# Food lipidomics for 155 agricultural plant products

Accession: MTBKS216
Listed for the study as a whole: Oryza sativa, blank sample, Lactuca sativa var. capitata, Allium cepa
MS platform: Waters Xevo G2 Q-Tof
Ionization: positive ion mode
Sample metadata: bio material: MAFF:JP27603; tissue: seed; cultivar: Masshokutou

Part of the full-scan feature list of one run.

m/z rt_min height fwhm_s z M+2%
280.1553 12.10 9.0e2 2 - -
151.1096 12.10 6.7e2 1 - -
1196.1284 12.10 1.2e3 2 - -
413.2688 12.10 7.0e2 4 - -
900.8056 12.11 1.7e3 2 - -
117.0924 12.11 8.3e2 2 - -
898.7809 12.11 1.5e3 2 - -
169.0890 12.11 8.9e2 8 - -
309.2328 12.12 8.5e2 4 - -
195.1184 12.12 8.4e2 3 - -
450.3474 12.12 7.1e2 2 - -
157.0828 12.12 6.6e2 4 - -
485.4439 12.12 6.7e2 2 - -
213.1508 12.12 6.2e2 4 - -
211.1340 12.12 1.0e3 2 - -
399.3461 12.13 1.2e3 7 - -
117.0874 12.13 5.9e2 1 - -
114.0884 12.13 1.1e3 1 - -
1004.9686 12.15 1.3e3 2 - -
874.7816 12.15 1.1e3 8 - -
309.2262 12.15 7.0e2 4 - -
239.1285 12.15 6.6e2 2 - -
190.9550 12.15 1.1e3 3 - -
903.8198 12.15 1.0e3 2 - -
139.0473 12.15 6.8e2 5 - -
900.7882 12.16 1.3e3 4 - -
894.7497 12.16 1.0e3 5 - -
877.8061 12.16 5.8e2 2 - -
149.0237 12.16 2.3e3 99 - -
371.3128 12.16 9.7e2 6 - -
427.3793 12.16 1.5e3 3 - -
901.8025 12.16 8.6e2 5 - -
899.7646 12.16 6.7e2 3 - -
876.7940 12.16 6.5e2 3 - -
450.3545 12.16 5.8e2 3 - -
153.0885 12.17 1.1e3 2 - -
428.3808 12.17 7.2e2 5 - -
229.1440 12.17 6.6e2 7 - -
413.2637 12.17 9.1e2 4 - -
429.2483 12.17 7.8e2 1 - -
123.0824 12.17 6.2e2 8 - -
714.5108 12.17 5.7e2 3 - -
117.0920 12.17 5.7e2 1 - -
897.7610 12.18 9.5e2 2 - -
171.1019 12.18 6.2e2 3 - -
171.1324 12.19 7.3e2 3 - -
1004.9523 12.19 9.2e2 3 - -
905.7816 12.19 7.7e2 1 - -
195.1210 12.19 7.6e2 3 - -
205.0883 12.19 6.8e2 4 - -
157.0879 12.19 6.2e2 4 - -
167.0342 12.19 6.0e2 10 - -
227.1274 12.20 1.3e3 7 - -
690.4924 12.20 7.0e2 2 - -
902.8114 12.21 1.2e3 18 - -
899.7948 12.21 1.0e3 2 - -
876.8028 12.21 9.9e2 7 - -
371.3171 12.21 8.9e2 3 - -
449.3304 12.21 7.8e2 7 - -
1005.9651 12.21 7.7e2 4 - -
141.0915 12.21 5.8e2 1 - -
255.1572 12.21 6.3e2 2 - -
188.9571 12.22 1.3e3 5 - -
897.7820 12.22 6.0e2 3 - -
225.1130 12.22 7.7e2 4 - -
156.1128 12.22 5.9e2 3 - -
129.1045 12.23 1.2e3 3 - -
444.4074 12.23 1.2e3 6 - -
199.1706 12.23 7.9e2 9 - -
896.7715 12.23 2.2e3 5 - -
429.2312 12.23 6.9e2 3 - -
450.3420 12.23 6.4e2 4 - -
155.1057 12.23 5.7e2 4 - -
504.3237 12.24 7.4e2 2 - -
251.1861 12.25 2.0e3 7 - -
227.1309 12.25 1.1e3 3 - -
193.1421 12.25 1.1e3 4 - -
399.3426 12.25 1.1e3 6 - -
171.1040 12.25 6.3e2 4 - -
149.0211 12.26 1.6e3 2 - -
872.7691 12.26 1.1e3 8 - -
114.0927 12.26 6.3e2 4 - -
876.7880 12.26 1.0e3 4 - -
393.2857 12.26 6.8e2 3 - -
213.1134 12.26 6.7e2 5 - -
190.9574 12.27 1.3e3 11 - -
897.7753 12.27 1.0e3 8 - -
151.0967 12.27 1.0e3 27 - -
900.8155 12.27 9.1e2 2 - -
444.4008 12.27 7.9e2 2 - -
226.1787 12.27 6.6e2 3 - -
393.2935 12.27 6.0e2 5 - -
211.1339 12.27 7.9e2 2 - -
157.0893 12.28 8.8e2 3 - -
193.1451 12.28 1.1e3 6 - -
188.9643 12.28 8.4e2 3 - -
848.7637 12.28 5.9e2 1 - -
171.1483 12.29 1.4e3 10 - -
169.0862 12.29 1.2e3 8 - -
449.3435 12.29 9.1e2 2 - -
894.7362 12.29 8.0e2 3 - -
260.1480 12.29 5.8e2 4 - -
427.3781 12.30 1.9e3 7 1 -
901.8066 12.30 8.3e2 4 - -
267.1567 12.30 8.2e2 2 - -
111.0912 12.30 5.7e2 1 - -
714.5074 12.30 6.5e2 8 - -
167.1071 12.31 6.6e2 12 - -
119.0898 12.31 5.8e2 2 - -
899.8165 12.31 1.1e3 1 - -
227.1285 12.31 1.3e3 3 - -
894.7547 12.31 8.2e2 8 - -
169.0847 12.31 8.2e2 5 - -
114.0899 12.31 6.0e2 3 - -
900.7966 12.32 1.8e3 2 - -
205.0809 12.32 6.0e2 4 - -
197.1164 12.32 5.7e2 5 - -
393.2880 12.32 6.3e2 2 - -
420.3155 12.33 1.6e3 4 - -
896.7471 12.33 1.3e3 2 - -
895.7528 12.33 6.5e2 3 - -
309.2338 12.33 6.1e2 6 - -
875.7789 12.34 1.2e3 1 - -
157.0858 12.34 7.4e2 5 - -
139.0773 12.34 5.7e2 4 - -
874.7911 12.34 1.3e3 2 - -
371.3234 12.34 8.1e2 2 - -
444.4007 12.35 8.7e2 2 - -
279.1582 12.35 1.9e3 12 - -
183.1019 12.35 8.6e2 5 - -
899.7752 12.35 5.8e2 2 - -
166.9589 12.35 5.7e2 2 - -
251.1846 12.35 2.1e3 6 - -
900.8048 12.35 1.3e3 2 - -
399.3482 12.35 1.3e3 5 - -
211.1308 12.35 6.7e2 3 - -
187.0981 12.35 6.2e2 2 - -
169.0880 12.36 1.1e3 2 - -
897.7520 12.36 1.4e3 2 - -
874.7676 12.36 1.0e3 2 - -
227.1326 12.36 8.0e2 3 - -
267.1514 12.36 8.0e2 1 - -
195.1208 12.37 9.7e2 2 - -
384.3521 12.37 5.7e2 2 - -
900.7991 12.38 1.5e3 11 - -
103.1127 12.38 1.3e3 14 - -
211.1334 12.38 9.7e2 10 - -
156.1161 12.38 8.7e2 2 - -
876.8081 12.38 7.1e2 5 - -
163.1304 12.38 6.0e2 3 - -
193.1222 12.38 6.6e2 2 - -
371.3163 12.39 1.1e3 6 - -
169.0887 12.39 1.1e3 3 - -
903.8210 12.39 8.5e2 2 - -
167.0344 12.39 7.1e2 2 - -
874.7838 12.39 1.1e3 2 - -
897.7906 12.39 8.7e2 3 - -
139.0462 12.40 1.0e3 2 - -
449.3433 12.40 8.5e2 5 - -
169.0855 12.40 1.1e3 8 - -
141.0894 12.40 7.4e2 5 - -
227.1290 12.41 9.5e2 2 - -
199.1716 12.41 6.7e2 2 - -
114.0910 12.41 7.4e2 4 - -
428.3668 12.42 1.2e3 2 - -
444.4019 12.42 1.0e3 4 - -
183.1058 12.42 7.2e2 2 - -
901.7927 12.42 9.0e2 2 - -
872.7704 12.43 1.2e3 5 - -
902.8096 12.43 8.5e2 4 - -
399.3413 12.43 1.3e3 2 - -
896.7819 12.43 8.3e2 3 - -
261.1467 12.43 6.4e2 2 - -
251.1883 12.44 1.3e3 3 - -
195.1219 12.44 7.4e2 3 - -
155.1077 12.44 7.7e2 3 - -
123.0809 12.44 7.4e2 2 - -
167.1044 12.44 6.2e2 2 - -
157.0850 12.45 7.2e2 2 - -
899.7904 12.45 7.6e2 2 - -
227.1292 12.45 1.1e3 4 - -
427.3776 12.46 2.0e3 17 - -
190.9577 12.46 1.4e3 9 - -
199.1713 12.46 6.0e2 6 - -
896.7373 12.47 7.2e2 2 - -
874.7787 12.47 9.8e2 5 - -
873.7663 12.47 8.8e2 3 - -
897.7552 12.47 6.8e2 3 - -
897.7721 12.48 9.9e2 13 - -
227.1256 12.48 9.5e2 4 - -
413.2637 12.48 6.7e2 2 - -
183.1012 12.48 9.7e2 1 - -
193.1430 12.49 1.1e3 4 - -
399.3451 12.49 1.5e3 5 - -
209.1182 12.49 8.9e2 3 - -
171.1487 12.50 1.2e3 7 - -
271.1924 12.50 6.1e2 1 - -
444.3867 12.50 5.9e2 2 - -
114.0920 12.51 6.6e2 3 - -
244.1543 12.51 5.7e2 2 - -
